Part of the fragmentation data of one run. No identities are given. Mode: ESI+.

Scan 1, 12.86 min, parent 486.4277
Mz: [140.1671, 347.4017, 374.4291, 375.3845, 405.3955, 423.4527, 426.3519, 427.3315, 428.4002, 430.7583, 441.3179, 451.3765, 454.2588, 467.4976, 468.4473, 469.3665, 477.3689, 478.0449]
rel: [11, 27, 100, 5, 3, 9, 6, 3, 3, 16, 12, 5, 3, 2, 16, 16, 6, 3]

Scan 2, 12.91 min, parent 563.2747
Mz: [392.3466, 409.1068, 423.4521, 448.4792, 450.5153, 451.4701, 460.5415, 461.4690, 500.4568, 503.5433, 505.5156, 527.5289, 531.5970, 533.5676, 534.6411, 544.5379, 545.5543, 546.5457]
rel: [7, 8, 13, 7, 45, 100, 13, 15, 7, 9, 23, 9, 16, 31, 8, 27, 99, 32]

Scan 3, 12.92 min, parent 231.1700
Mz: [107.0623, 132.9630, 135.1330, 147.1891, 149.1431, 149.8217, 161.1668, 174.9804, 175.7911, 213.9802]
rel: [3, 4, 31, 7, 17, 2, 22, 100, 11, 2]

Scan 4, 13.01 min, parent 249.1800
Mz: [105.0334, 107.0491, 109.1011, 135.0803, 147.0801, 149.0596, 149.0959, 151.0753, 163.1118, 165.0911, 175.1118, 177.0909, 178.0943, 179.1066, 189.1273, 193.1224, 230.1618, 231.1760]
rel: [15, 10, 25, 80, 18, 13, 40, 51, 14, 16, 65, 30, 74, 30, 11, 100, 22, 24]

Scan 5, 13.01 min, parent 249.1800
Mz: [121.1243, 126.1631, 132.1691, 133.1133, 135.1528, 135.9998, 137.0995, 149.1603, 151.1594, 152.0329, 153.0164, 161.1869, 163.1599, 178.2192, 189.2451, 190.1209, 194.2044, 203.2412]
rel: [22, 7, 47, 16, 75, 6, 11, 78, 22, 5, 9, 48, 34, 100, 42, 7, 14, 51]

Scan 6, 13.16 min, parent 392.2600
Mz: [119.8628, 154.0882, 170.1415, 171.1448, 172.8055, 184.0269, 201.1138, 207.1118, 223.1282, 224.1120, 267.0232, 275.6931, 290.1818, 306.1812, 307.1846, 308.1879, 358.0562, 374.2426]
rel: [2, 3, 16, 5, 2, 2, 2, 7, 5, 4, 3, 3, 5, 32, 92, 100, 2, 28]

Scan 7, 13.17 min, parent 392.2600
Mz: [289.3555, 290.3290, 308.3674, 309.3533, 374.4283, 375.1539]
rel: [12, 8, 37, 3, 100, 13]

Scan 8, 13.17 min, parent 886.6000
Mz: [90.0630, 121.0646, 122.0681, 131.0701, 133.0857, 134.0891, 147.0802, 148.0836, 165.0909, 177.1118, 178.1152, 227.2002, 233.1898, 234.1932, 235.1971, 277.2161, 278.2192, 279.2224]
rel: [13, 20, 8, 13, 100, 20, 18, 7, 13, 16, 7, 10, 40, 27, 8, 44, 38, 13]

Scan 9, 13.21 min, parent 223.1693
Mz: [105.0981, 113.1370, 123.1440, 129.1481, 138.1287, 145.0436, 145.8232, 147.9565, 163.2003, 165.1743, 166.1162, 167.1875, 178.1943, 191.1450, 195.1893, 205.9688, 207.0693, 207.7675]
rel: [80, 7, 16, 31, 12, 10, 10, 9, 15, 100, 8, 48, 7, 20, 19, 39, 11, 3]

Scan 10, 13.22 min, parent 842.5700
Mz: [90.0630, 121.0647, 131.0702, 133.0858, 134.0891, 147.0802, 165.0909, 166.0940, 175.0962, 177.1119, 178.1155, 227.2007, 233.1899, 234.1929, 235.1965, 277.2161, 278.2191, 279.2224]
rel: [12, 20, 12, 100, 25, 17, 15, 7, 7, 20, 7, 8, 34, 25, 9, 43, 37, 15]

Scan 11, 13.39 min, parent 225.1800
Mz: [105.1039, 124.0343, 125.1636, 127.1239, 151.1394, 152.1153, 155.1768, 165.1501, 182.1991, 183.1895, 197.2213, 207.2419, 207.9523, 208.7521]
rel: [89, 8, 3, 21, 27, 4, 15, 11, 7, 6, 4, 100, 18, 2]

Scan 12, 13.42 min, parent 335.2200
Mz: [123.1254, 125.1137, 137.1052, 151.1931, 195.2396, 205.2570, 209.2349, 217.2372, 233.2580, 234.2748, 277.2982, 289.3526, 303.3791, 304.3369, 307.3533, 317.3742, 318.3650]
rel: [4, 4, 2, 2, 6, 3, 3, 5, 6, 2, 4, 4, 43, 3, 3, 100, 6]

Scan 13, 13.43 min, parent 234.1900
Mz: [57.0758, 136.1671, 137.1213, 178.1574, 215.2662]
rel: [11, 9, 5, 100, 4]

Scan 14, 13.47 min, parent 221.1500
Mz: [118.9837, 121.0648, 123.0441, 123.0804, 135.0804, 147.0806, 149.0961, 151.0754, 161.0960, 163.1117, 165.0546, 165.0910, 175.1117, 177.1275, 179.1067, 193.1005, 203.1429, 221.1534]
rel: [2, 3, 3, 2, 5, 2, 44, 51, 5, 4, 3, 5, 2, 14, 7, 2, 3, 100]

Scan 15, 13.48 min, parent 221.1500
Mz: [125.1534, 137.1654, 147.1223, 151.1696, 163.1450, 166.1061]
rel: [8, 14, 7, 100, 36, 4]

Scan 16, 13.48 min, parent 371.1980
Mz: [105.0334, 116.9679, 123.1166, 124.1118, 149.0593, 171.1122, 175.0153, 191.1067, 195.0359, 229.0623, 231.0777, 259.0727, 268.9490, 271.1243, 283.1317, 285.0086, 315.1351, 333.2390]
rel: [3, 16, 3, 3, 5, 4, 36, 3, 35, 2, 19, 17, 2, 12, 3, 3, 100, 5]

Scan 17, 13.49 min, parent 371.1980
Mz: [268.3315, 271.2106, 315.1995, 316.0801, 326.3701, 329.1435, 339.3324, 353.3299, 355.1848]
rel: [2, 2, 100, 3, 2, 3, 2, 14, 14]

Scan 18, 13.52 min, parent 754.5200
Mz: [90.0630, 121.0649, 122.0679, 131.0705, 133.0859, 134.0892, 135.0892, 147.0801, 165.0909, 166.0945, 177.1120, 178.1154, 233.1897, 234.1929, 235.1960, 277.2160, 278.2197, 279.2229]
rel: [18, 21, 6, 7, 100, 29, 7, 12, 17, 7, 24, 12, 32, 26, 11, 42, 37, 22]

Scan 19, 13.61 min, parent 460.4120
Mz: [301.0259, 321.3893, 338.3120, 349.3513, 359.4406, 378.7212, 383.4588, 387.4153, 388.4024, 397.4822, 400.4052, 403.3681, 404.3734, 405.1057, 415.4359, 425.2936, 442.3752, 443.3934]
rel: [5, 86, 8, 12, 4, 3, 4, 7, 17, 14, 6, 17, 100, 7, 15, 3, 41, 23]

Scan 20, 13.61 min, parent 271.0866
Mz: [111.1137, 135.0934, 145.1008, 157.1774, 171.2103, 173.2122, 187.2162, 197.2178, 201.2253, 206.1671, 211.2639, 213.2094, 225.1182, 226.1939, 234.2967, 235.2571, 252.3028, 253.2954]
rel: [3, 3, 4, 3, 3, 4, 4, 8, 11, 4, 10, 9, 31, 3, 11, 24, 17, 100]

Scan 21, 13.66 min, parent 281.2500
Mz: [97.1253, 121.1458, 127.1457, 137.1469, 139.1512, 153.0584, 161.1839, 163.2011, 167.2121, 179.2288, 180.2219, 189.1410, 193.2285, 221.2520, 223.2724, 225.2587, 225.9121, 253.3177]
rel: [73, 18, 35, 46, 31, 31, 32, 52, 40, 47, 29, 35, 41, 78, 100, 57, 23, 36]

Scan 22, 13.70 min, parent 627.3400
Mz: [309.3356, 326.2917, 426.1401, 473.5488, 514.8253, 515.5534, 526.8314, 527.5873, 553.5710, 567.6605, 568.7254, 569.3984, 582.6344, 595.5532, 609.5241, 610.5772, 611.7919, 612.7909]
rel: [13, 17, 35, 13, 16, 100, 39, 19, 19, 28, 12, 16, 19, 17, 49, 19, 13, 14]

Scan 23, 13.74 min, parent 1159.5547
Mz: [363.2626, 535.6079, 591.5872, 609.2528, 641.4233, 717.7638, 734.9264, 796.5745, 859.6233, 877.4333, 878.3738, 901.7635, 1064.1656, 1070.1940, 1127.5342, 1138.2218, 1141.8765, 1143.1377]
rel: [52, 67, 49, 93, 100, 76, 55, 52, 68, 41, 74, 45, 77, 47, 44, 49, 61, 60]

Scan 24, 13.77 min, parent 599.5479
Mz: [140.1680, 348.4265, 487.5734, 488.2006]
rel: [5, 6, 100, 7]

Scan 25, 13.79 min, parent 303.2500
Mz: [149.1005, 181.1915, 187.2326, 189.2280, 201.2215, 219.1796, 221.2723, 229.2798, 233.2252, 243.2707, 245.2469, 246.1842, 247.2814, 257.2883, 267.2936, 271.2522, 285.2910, 286.3587]
rel: [24, 55, 5, 6, 7, 14, 3, 10, 11, 6, 23, 3, 18, 33, 5, 4, 100, 5]

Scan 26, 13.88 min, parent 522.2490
Mz: [337.4145, 409.4488, 410.4382, 459.3791, 464.5040, 465.3887, 466.3243, 503.7311, 504.7660, 505.4108, 506.1159]
rel: [26, 4, 9, 2, 2, 4, 10, 5, 29, 100, 6]

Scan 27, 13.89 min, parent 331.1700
Mz: [149.1720, 189.1507, 191.2290, 203.2073, 209.2422, 210.1550, 211.1517, 257.3233, 271.3294, 273.2579, 275.1486, 285.3015, 289.3400, 295.2653, 299.2845, 303.3322, 313.3132, 314.3815]
rel: [5, 4, 5, 4, 8, 10, 14, 5, 6, 5, 14, 9, 3, 55, 5, 11, 100, 7]

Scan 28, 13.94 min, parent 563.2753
Mz: [393.4458, 450.4384, 451.4414, 473.5341, 475.5482, 500.5160, 503.4336, 504.5006, 505.5120, 517.4899, 518.4062, 527.5024, 530.5677, 531.4655, 544.5568, 545.6018, 546.5641, 554.3510]
rel: [31, 48, 51, 11, 9, 12, 19, 26, 47, 18, 60, 12, 11, 14, 38, 100, 23, 42]

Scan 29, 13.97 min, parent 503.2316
Mz: [217.1674, 233.1544, 281.1061, 353.2930, 367.1669, 391.3069, 401.4299, 438.1264, 445.4201, 446.4341, 447.3016, 454.9835, 457.4209, 458.4587, 467.4859, 484.4817, 485.5253, 496.9501]
rel: [11, 3, 5, 10, 3, 3, 4, 4, 5, 4, 100, 22, 5, 5, 3, 5, 19, 11]

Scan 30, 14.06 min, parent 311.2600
Mz: [123.1205, 151.1760, 155.1229, 165.1722, 181.2127, 207.1429, 211.1047, 223.2193, 237.2614, 251.2790, 255.1444, 265.2294, 266.3255, 269.2589, 275.2739, 292.3129, 293.2983, 294.1149]
rel: [12, 3, 4, 5, 4, 6, 4, 3, 7, 4, 3, 9, 21, 4, 18, 3, 100, 5]

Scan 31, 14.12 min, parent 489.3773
Mz: [140.1069, 140.1430, 223.1300, 305.2081, 335.2553, 359.1406, 376.2736, 377.0997, 377.2535, 417.3334, 433.1530, 474.3561, 489.3786]
rel: [7, 1, 21, 3, 29, 1, 1, 2, 64, 5, 3, 4, 100]

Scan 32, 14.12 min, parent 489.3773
Mz: [223.2437, 377.4241, 378.3319, 415.4288, 417.4859, 429.5190, 431.5234, 433.3474, 444.5160, 457.3897, 471.4229, 472.5151]
rel: [3, 100, 5, 2, 5, 2, 4, 13, 2, 3, 31, 4]

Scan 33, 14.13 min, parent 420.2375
Mz: [357.3080, 364.3954, 375.3694, 401.3566, 403.3508, 404.2377]
rel: [5, 3, 3, 4, 100, 3]

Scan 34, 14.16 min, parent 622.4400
Mz: [90.0630, 121.0645, 122.0681, 133.0858, 134.0891, 135.0899, 147.0802, 165.0909, 166.0942, 177.1120, 178.1156, 233.1899, 234.1931, 235.1967, 277.2159, 278.2191, 279.2223, 605.4209]
rel: [21, 16, 7, 100, 30, 10, 7, 24, 15, 23, 10, 23, 22, 10, 39, 49, 31, 8]

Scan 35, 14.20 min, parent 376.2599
Mz: [209.1929, 254.3016, 274.2774, 292.2711, 293.3042, 302.3175, 316.3558, 317.2687, 318.3921, 320.2177, 330.3922, 331.3831, 334.3778, 340.6606, 344.3448, 357.4315, 358.3892, 359.3853]
rel: [3, 4, 3, 7, 25, 19, 6, 3, 10, 5, 4, 17, 11, 3, 4, 15, 100, 19]

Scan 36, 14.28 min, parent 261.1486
Mz: [139.1606, 149.1211, 173.2136, 176.2176, 189.0715, 203.2502, 215.2543, 218.2293, 243.2862, 244.2320]
rel: [13, 18, 2, 2, 3, 10, 10, 10, 100, 5]

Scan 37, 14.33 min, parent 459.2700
Mz: [347.1407, 403.2033, 459.2650]
rel: [15, 100, 14]

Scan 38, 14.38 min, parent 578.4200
Mz: [90.0629, 102.0910, 121.0643, 122.0680, 133.0858, 134.0889, 165.0908, 166.0941, 177.1115, 178.1151, 202.1073, 209.1171, 233.1897, 234.1931, 277.2170, 278.2192, 279.2227, 323.2504]
rel: [14, 10, 15, 8, 100, 28, 28, 18, 11, 10, 13, 8, 20, 22, 34, 44, 29, 7]

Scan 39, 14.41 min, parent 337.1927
Mz: [123.0820, 127.0622, 135.0323, 149.1861, 183.1469, 207.2161, 209.2543, 217.2032, 225.0621, 249.3108, 251.2479, 253.2141, 281.2375, 291.2209, 292.3468, 301.2665, 309.2682, 319.3680]
rel: [4, 3, 4, 4, 3, 5, 8, 3, 8, 3, 3, 5, 89, 7, 3, 11, 55, 100]

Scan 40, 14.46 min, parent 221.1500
Mz: [95.0846, 119.1555, 128.1726, 133.0234, 165.1970, 203.2194, 203.8446]
rel: [3, 2, 2, 5, 40, 100, 8]

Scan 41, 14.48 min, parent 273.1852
Mz: [135.1253, 149.1234, 151.1603, 163.0924, 175.1779, 189.1618, 199.2550, 201.2463, 217.1885, 229.2762, 255.2615, 256.2096]
rel: [2, 17, 6, 3, 5, 7, 2, 3, 16, 4, 100, 5]

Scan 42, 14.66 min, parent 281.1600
Mz: [137.1681, 149.1240, 150.0683, 151.1008, 179.2097, 181.2347, 197.1938, 207.2590, 208.2201, 223.2481, 225.2163, 264.2657]
rel: [2, 8, 13, 12, 3, 4, 4, 100, 3, 5, 5, 7]

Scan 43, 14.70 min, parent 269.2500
Mz: [95.1156, 99.1155, 123.1539, 127.1589, 137.1352, 157.1018, 163.2074, 177.1974, 181.2333, 191.2239, 209.2237, 212.1931, 213.1796, 225.2662, 233.2866, 234.0232, 251.2715]
rel: [6, 5, 30, 36, 18, 2, 10, 9, 2, 11, 3, 3, 9, 8, 100, 4, 49]

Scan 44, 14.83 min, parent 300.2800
Mz: [123.1165, 140.1433, 141.1464, 263.7330, 264.2337, 300.2769]
rel: [1, 46, 1, 15, 3, 100]

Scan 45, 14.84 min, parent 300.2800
Mz: [141.1724, 216.2178, 258.2600, 263.9196, 292.0002]
rel: [8, 3, 3, 100, 32]

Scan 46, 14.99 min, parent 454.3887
Mz: [365.4501, 383.4311, 384.2892, 401.4160, 436.4670]
rel: [11, 100, 4, 9, 28]

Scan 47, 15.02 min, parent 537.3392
Mz: [281.2509, 282.1415, 424.4466, 425.4291, 474.7077, 477.5273, 479.4631, 481.3863, 484.3634, 491.5310, 492.4157, 501.4406, 503.4479, 504.2731, 505.4024, 518.7472, 519.6087, 520.3328]
rel: [10, 12, 18, 11, 4, 4, 4, 4, 3, 3, 21, 3, 3, 32, 4, 5, 30, 100]

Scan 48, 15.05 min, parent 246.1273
Mz: [97.0838, 123.1092, 125.1687, 134.1697, 137.1530, 139.1736, 153.1537, 161.1629, 162.1674, 169.0988, 170.1731, 176.2070, 182.2014, 190.2095, 201.1698, 202.1785, 205.2114, 229.2345]
rel: [15, 45, 9, 15, 8, 13, 17, 47, 20, 11, 14, 80, 13, 79, 39, 58, 8, 100]

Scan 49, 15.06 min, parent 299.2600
Mz: [98.9797, 149.1800, 149.9808, 177.2137, 189.1012, 199.2122, 199.9570, 201.1652, 221.2428, 222.2532, 239.2941, 240.1870, 244.1855, 283.3368]
rel: [3, 18, 4, 3, 6, 100, 11, 5, 5, 3, 15, 5, 5, 5]

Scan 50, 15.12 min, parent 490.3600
Mz: [104.1069, 121.0640, 133.0858, 134.0887, 146.9814, 165.0903, 166.0937, 177.1113, 234.1911, 277.2151, 278.2184, 279.2208, 360.2091, 361.2117, 377.2515, 378.2587, 431.2165, 473.3368]
rel: [69, 4, 13, 5, 5, 5, 4, 4, 3, 3, 5, 4, 6, 13, 7, 7, 100, 8]

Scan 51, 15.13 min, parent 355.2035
Mz: [149.1885, 177.1620, 231.1384, 281.2935, 286.0493, 287.1933, 287.9741, 299.2444, 337.3245]
rel: [2, 2, 22, 3, 3, 100, 3, 41, 8]

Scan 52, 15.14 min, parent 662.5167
Mz: [98.0965, 140.1068, 156.1384, 241.1406, 395.2631, 396.2703, 421.2789, 463.3263, 464.3292, 507.3886, 508.3945, 533.4022, 549.3850, 550.3940, 575.4514, 576.4546, 589.4639, 662.5193]
rel: [5, 5, 5, 7, 50, 23, 8, 39, 31, 27, 29, 5, 14, 100, 16, 25, 3, 88]

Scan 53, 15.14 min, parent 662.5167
Mz: [395.4325, 396.4463, 463.5107, 464.5167, 507.5970, 508.5705, 549.5892, 550.5795, 551.5610, 569.4179, 575.6309, 576.6631]
rel: [3, 4, 11, 5, 3, 4, 44, 100, 3, 3, 18, 14]

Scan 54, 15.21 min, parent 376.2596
Mz: [250.2419, 293.3192, 302.3275, 303.2242, 318.3450, 331.3809, 340.3715, 341.3017, 344.4158, 357.3305, 358.4055, 359.2746]
rel: [2, 20, 10, 3, 4, 7, 6, 2, 2, 14, 100, 12]

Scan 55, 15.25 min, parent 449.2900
Mz: [336.3567, 337.1874, 391.4318, 393.2500, 394.2116, 431.4643, 432.4338]
rel: [3, 4, 3, 100, 3, 12, 4]

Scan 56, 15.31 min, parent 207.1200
Mz: [91.1247, 123.1673, 129.1443, 137.1471, 151.1908, 165.1981, 189.2295]
rel: [34, 6, 100, 5, 6, 2, 12]

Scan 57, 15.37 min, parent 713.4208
Mz: [159.1427, 216.2642, 242.2152, 298.3074, 298.9475, 416.4120, 459.4904, 499.4872, 500.4232, 538.5691, 581.5768, 677.7046, 695.7377]
rel: [5, 100, 4, 33, 4, 13, 3, 79, 3, 8, 58, 2, 4]

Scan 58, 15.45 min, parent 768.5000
Mz: [103.0389, 104.0422, 105.0430, 121.0648, 133.0858, 147.0648, 147.0799, 148.0686, 165.0909, 166.0933, 233.1895, 234.1930, 235.1964, 277.2161, 278.2189, 279.2229]
rel: [100, 18, 6, 6, 5, 8, 5, 2, 5, 2, 9, 8, 2, 14, 11, 4]

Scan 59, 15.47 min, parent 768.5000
Mz: [191.1027, 235.2216, 236.1795, 237.1736, 277.3277, 278.3306, 279.2511, 280.2378, 304.3236, 321.3856, 322.3692, 323.3310, 324.3266, 367.3930, 638.5435, 639.5579, 750.7163, 751.7350]
rel: [9, 43, 21, 6, 42, 38, 29, 12, 6, 23, 20, 18, 8, 8, 20, 10, 100, 85]

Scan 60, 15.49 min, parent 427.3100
Mz: [93.0698, 121.0647, 133.0858, 147.0802, 149.0959, 163.1120, 165.0909, 177.1118, 191.1058, 209.1169, 227.1276, 233.1897, 271.1536, 277.2161, 315.1799, 321.2405, 371.1615]
rel: [3, 85, 99, 14, 3, 2, 100, 17, 2, 42, 11, 33, 10, 55, 98, 4, 2]

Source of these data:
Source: Homo sapiens
MS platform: LTQ Orbitrap Velos
This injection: method: lipidomics LC-MS/MS positive mode, HSS T3 column, LTQ Orbitrap Velos; time: 48 h; material: primary human airway epithelial cells; treatment: mock infection
Title: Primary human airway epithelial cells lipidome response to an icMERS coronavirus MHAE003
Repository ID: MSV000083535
